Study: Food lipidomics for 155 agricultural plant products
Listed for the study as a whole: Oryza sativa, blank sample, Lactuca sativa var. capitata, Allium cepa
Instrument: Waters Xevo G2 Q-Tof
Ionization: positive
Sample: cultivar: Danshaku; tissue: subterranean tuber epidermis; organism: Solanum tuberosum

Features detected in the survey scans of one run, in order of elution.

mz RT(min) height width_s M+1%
151.124 7.29 5.0e2 1 -
906.678 7.29 3.6e2 2 -
780.551 7.29 3.5e2 1 -
889.769 7.29 2.8e2 4 -
712.484 7.29 7.2e2 2 -
983.278 7.29 6.8e2 2 72
959.831 7.29 2.5e2 3 -
982.306 7.30 9.6e2 3 -
171.150 7.30 5.1e2 3 -
882.752 7.30 4.3e2 1 -
984.264 7.30 4.6e2 3 32
155.120 7.30 3.0e2 2 -
981.263 7.30 8.9e2 2 -
908.739 7.30 8.1e2 3 -
139.123 7.31 5.0e2 4 -
149.014 7.31 3.0e2 2 -
981.290 7.31 7.9e2 2 -
983.299 7.31 4.8e2 1 -
167.032 7.31 4.8e2 2 -
910.742 7.31 2.8e2 2 -
169.131 7.32 8.2e2 4 -
786.602 7.32 4.3e2 2 -
985.799 7.32 4.3e2 2 -
603.500 7.32 3.9e2 2 -
338.344 7.32 3.0e2 1 -
142.123 7.32 3.0e2 4 -
716.528 7.32 3.9e2 2 -
892.755 7.32 3.8e2 2 -
199.167 7.32 3.1e2 2 -
395.366 7.32 2.8e2 2 -
910.776 7.32 2.6e2 5 -
894.746 7.33 6.2e2 1 46
956.807 7.33 5.4e2 3 -
714.496 7.33 4.6e2 2 -
301.214 7.33 3.4e2 1 -
942.832 7.33 3.3e2 2 -
279.159 7.33 2.7e2 3 -
695.455 7.33 2.6e2 4 -
903.778 7.34 7.5e2 4 -
190.958 7.34 7.0e2 9 -
909.775 7.34 5.7e2 2 -
690.478 7.34 4.1e2 2 -
688.499 7.34 2.8e2 2 -
171.152 7.34 5.4e2 3 -
982.810 7.34 4.3e2 2 -
392.285 7.34 3.2e2 2 -
908.755 7.35 1.0e3 3 -
981.274 7.35 4.3e2 2 -
904.800 7.35 3.5e2 2 -
427.379 7.35 4.9e2 2 -
915.768 7.36 6.4e2 2 -
183.148 7.36 4.7e2 7 -
392.291 7.36 3.5e2 13 -
169.133 7.37 8.0e2 5 -
909.755 7.37 7.5e2 2 -
758.569 7.37 3.3e2 2 -
170.128 7.37 7.8e2 7 -
715.499 7.37 3.3e2 4 -
920.734 7.38 9.8e2 2 -
188.959 7.38 8.8e2 4 -
690.510 7.38 6.9e2 4 -
128.109 7.38 5.0e2 4 -
338.341 7.38 3.4e2 5 -
129.106 7.38 2.7e2 2 -
714.507 7.39 7.3e2 11 -
190.963 7.39 6.3e2 2 -
279.162 7.39 3.0e2 9 -
338.333 7.39 2.8e2 2 -
920.307 7.40 9.7e2 4 47
207.155 7.40 5.1e2 3 -
923.320 7.40 4.3e2 4 -
139.124 7.40 3.3e2 8 -
909.776 7.41 5.8e2 3 -
948.804 7.41 8.0e2 7 -
920.319 7.41 6.3e2 4 -
712.481 7.41 2.5e2 5 -
982.602 7.43 6.6e2 5 -
964.775 7.43 6.4e2 6 -
981.589 7.43 4.7e2 6 -
183.149 7.43 4.7e2 11 -
712.502 7.43 3.2e2 6 -
995.800 7.43 2.6e2 6 -
966.777 7.44 9.2e2 6 -
908.764 7.44 7.8e2 9 -
983.620 7.44 7.8e2 5 23
950.790 7.44 4.5e2 4 -
151.124 7.44 4.5e2 6 -
981.779 7.44 4.3e2 5 -
980.811 7.44 4.0e2 6 -
893.574 7.44 3.7e2 5 -
338.349 7.44 3.1e2 4 -
309.227 7.44 2.8e2 5 -
892.439 7.44 2.6e2 3 -
981.614 7.46 6.0e2 4 -
171.147 7.46 4.6e2 11 -
916.678 7.46 2.9e2 7 -
190.957 7.47 2.8e2 6 -
994.806 7.47 2.6e2 5 -
688.480 7.49 4.2e2 5 -
704.643 7.49 3.6e2 4 -
